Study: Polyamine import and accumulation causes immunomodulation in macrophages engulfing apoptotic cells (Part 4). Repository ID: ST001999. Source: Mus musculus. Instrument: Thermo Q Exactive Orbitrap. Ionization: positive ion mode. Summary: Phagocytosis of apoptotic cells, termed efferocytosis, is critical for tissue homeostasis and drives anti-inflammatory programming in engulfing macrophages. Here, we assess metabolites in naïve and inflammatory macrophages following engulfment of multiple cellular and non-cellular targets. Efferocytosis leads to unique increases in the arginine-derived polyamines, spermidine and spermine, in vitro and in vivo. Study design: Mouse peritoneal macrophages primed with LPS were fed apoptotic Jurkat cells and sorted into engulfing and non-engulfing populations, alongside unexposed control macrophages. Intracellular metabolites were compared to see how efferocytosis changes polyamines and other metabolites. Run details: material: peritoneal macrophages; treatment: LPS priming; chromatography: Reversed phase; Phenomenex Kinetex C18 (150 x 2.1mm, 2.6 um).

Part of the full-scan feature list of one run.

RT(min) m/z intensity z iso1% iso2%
1.85 122.097 9.3e4 - - -
1.85 159.149 8.8e4 - - -
1.85 348.237 8.4e4 - - -
1.85 117.070 7.4e4 - - -
1.85 274.164 6.2e4 - - -
1.85 207.159 3.5e5 - - -
1.85 390.284 1.9e5 - - -
1.85 184.181 1.6e5 - - -
1.85 115.076 1.3e5 - - -
1.85 231.206 1.3e5 - - -
1.85 137.528 1.1e5 - - -
1.85 91.009 1.1e5 - - -
1.85 289.247 1.0e5 - - -
1.85 157.122 8.1e4 - - -
1.85 126.091 8.1e4 - - -
1.85 309.205 7.9e4 - - -
1.85 332.242 7.8e4 - - -
1.85 140.107 7.6e4 - - -
1.86 252.216 2.6e5 - - -
1.86 228.159 1.6e5 - - -
1.86 302.195 1.2e5 - - -
1.86 134.071 9.7e4 - - -
1.86 258.278 8.3e4 - - -
1.86 202.143 1.4e6 1 9 -
1.86 247.201 9.3e5 1 11 -
1.86 170.117 3.9e5 - - -
1.86 305.242 1.8e5 - - -
1.86 305.093 1.8e5 - - -
1.86 274.200 1.7e5 - - -
1.86 167.106 1.5e5 - - -
1.86 169.122 1.3e5 - - -
1.86 374.252 1.1e5 - - -
1.86 287.232 1.1e5 - - -
1.86 179.070 1.0e5 - - -
1.86 129.066 1.0e5 - - -
1.86 142.142 8.4e4 - - -
1.86 124.112 7.8e4 - - -
1.86 354.284 7.4e4 - - -
1.86 228.232 6.0e4 - - -
1.86 404.263 6.0e4 - - -
1.86 112.039 5.5e4 - - -
1.86 127.050 5.5e4 - - -
1.87 90.507 1.2e6 - - -
1.87 110.522 3.7e5 - - -
1.87 256.190 3.1e5 - - -
1.87 345.226 2.1e5 - - -
1.87 197.117 2.0e5 - - -
1.87 275.232 2.0e5 - - -
1.87 309.226 1.7e5 - - -
1.87 135.080 1.6e5 - - -
1.87 211.132 1.2e5 - - -
1.87 179.106 1.2e5 - - -
1.87 102.075 1.1e5 - - -
1.87 330.226 9.5e4 - - -
1.87 141.102 8.9e4 - - -
1.87 391.285 7.6e4 - - -
1.87 178.949 6.5e4 - - -
1.87 212.164 3.0e5 - - -
1.87 332.330 3.0e5 1 31 -
1.87 157.097 8.9e4 - - -
1.87 277.021 7.8e4 - - -
1.87 388.268 7.7e4 - - -
1.88 185.114 9.4e5 - - -
1.88 117.066 4.3e5 - - -
1.88 230.175 3.8e5 - - -
1.88 133.033 3.3e5 - - -
1.88 123.117 1.6e5 - - -
1.88 201.148 1.6e5 - - -
1.88 325.248 1.4e5 - - -
1.88 111.017 1.4e5 - - -
1.88 274.273 1.1e5 - - -
1.88 467.258 9.1e4 - - -
1.88 146.060 7.0e4 - - -
1.88 118.065 6.4e5 - - -
1.88 89.069 5.6e5 - - -
1.88 438.297 5.0e5 1 21 -
1.88 367.237 4.6e5 1 22 -
1.88 109.023 3.5e5 - - -
1.88 522.354 3.4e5 - - -
1.88 108.023 3.1e5 - - -
1.88 217.104 3.0e5 - - -
1.88 468.254 2.9e5 1 41 -
1.88 118.050 2.7e5 - - -
1.88 229.141 2.4e5 - - -
1.88 327.216 2.2e5 - - -
1.88 242.174 2.0e5 - - -
1.88 223.130 2.0e5 - - -
1.88 158.964 2.0e5 - - -
1.88 224.987 1.7e5 - - -
1.88 213.982 1.7e5 - - -
1.88 525.373 1.6e5 - - -
1.88 80.949 1.6e5 - - -
1.88 279.018 1.5e5 - - -
1.88 134.530 1.5e5 - - -
1.88 331.208 1.4e5 - - -
1.88 92.504 1.2e5 - - -
1.88 132.055 1.2e5 - - -
1.88 349.257 1.2e5 - - -
1.88 354.931 1.1e5 - - -
1.88 148.087 1.1e5 - - -
1.88 265.161 1.1e5 - - -
1.88 98.080 1.0e5 - - -
1.88 348.197 9.8e4 - - -
1.88 152.995 9.1e4 - - -
1.88 367.208 8.8e4 - - -
1.88 145.122 7.5e4 - - -
1.88 521.341 7.2e4 - - -
1.88 177.127 7.0e4 - - -
1.88 180.989 6.5e4 - - -
1.88 480.343 6.1e4 - - -
1.88 85.048 5.9e4 - - -
1.89 114.074 1.3e6 - - -
1.89 140.011 6.0e5 - - -
1.89 98.985 6.0e5 - - -
1.89 110.522 4.4e5 - - -
1.89 89.507 4.4e5 - - -
1.89 544.338 4.0e5 1 28 -
1.89 205.060 3.7e5 - - -
1.89 127.112 3.5e5 - - -
1.89 496.339 2.9e5 - - -
1.89 228.135 2.8e5 - - -
1.89 196.016 2.8e5 - - -
1.89 167.154 2.5e5 - - -
1.89 162.091 2.4e5 - - -
1.89 111.081 2.1e5 - - -
1.89 132.032 1.7e5 - - -
1.89 494.323 1.5e5 - - -
1.89 233.078 1.2e5 - - -
1.89 130.123 1.1e5 - - -
1.89 171.138 1.0e5 - - -
1.89 149.060 1.0e5 - - -
1.89 315.263 9.3e4 - - -
1.89 154.097 8.5e4 - - -
1.89 245.099 8.0e4 - - -
1.89 159.541 7.7e4 - - -
1.89 90.977 5.8e4 - - -
1.89 212.985 5.1e4 - - -
1.89 162.102 5.1e4 - - -
1.89 155.047 5.2e5 - - -
1.89 127.016 1.9e5 - - -
1.89 129.091 7.6e4 - - -
1.89 199.169 7.6e4 - - -
1.90 216.195 1.3e6 1 11 -
1.90 186.221 4.6e5 - - -
1.90 129.127 2.6e5 - - -
1.90 179.063 1.4e5 - - -
1.90 523.358 1.2e5 - - -
1.90 261.253 9.8e4 - - -
1.90 492.293 9.8e4 - - -
1.90 221.993 8.9e4 - - -
1.90 272.185 8.7e4 - - -
1.90 219.056 7.4e4 - - -
1.90 271.153 5.3e4 - - -
1.90 153.127 4.9e4 - - -
1.91 200.164 9.5e5 1 10 -
1.91 524.370 4.9e5 - - -
1.91 95.050 4.0e5 - - -
1.91 335.105 2.4e5 - - -
1.91 245.222 2.2e5 - - -
1.91 258.206 1.8e5 - - -
1.91 160.042 1.5e5 - - -
1.91 464.312 1.3e5 - - -
1.91 466.314 1.3e5 - - -
1.91 198.185 1.3e5 - - -
1.91 253.142 1.1e5 - - -
1.91 222.146 1.1e5 - - -
1.91 367.131 8.7e4 - - -
1.91 195.160 8.3e4 - - -
1.91 497.341 7.2e4 - - -
1.91 253.179 7.1e4 - - -
1.91 181.158 6.7e4 - - -
1.91 122.097 6.3e4 - - -
1.91 124.076 5.8e4 - - -
1.91 266.172 3.3e5 - - -
1.91 502.291 1.1e5 - - -
1.91 111.117 9.1e4 - - -
1.91 207.124 8.9e4 - - -
1.91 152.016 8.6e4 - - -
1.91 242.284 7.1e4 - - -
1.91 76.042 6.4e4 - - -
1.91 724.525 5.9e4 - - -
1.91 223.169 5.8e4 - - -
1.91 137.107 5.6e4 - - -
1.91 187.126 5.3e4 - - -
1.91 132.048 4.7e4 - - -
1.92 384.295 7.9e4 - - -
1.92 376.232 5.1e4 - - -
1.92 400.763 4.1e4 - - -
1.92 289.248 9.5e5 1 16 -
1.92 405.283 2.9e5 - - -
1.92 130.533 1.7e5 - - -
1.92 257.222 1.1e5 - - -
1.92 427.265 8.7e4 - - -
1.92 420.258 7.3e4 - - -
1.92 390.247 6.7e4 - - -
1.92 747.607 6.5e4 - - -
1.92 450.269 6.1e4 - - -
1.92 79.030 4.5e4 - - -
1.92 151.097 4.1e4 - - -
1.93 144.982 5.9e5 - - -
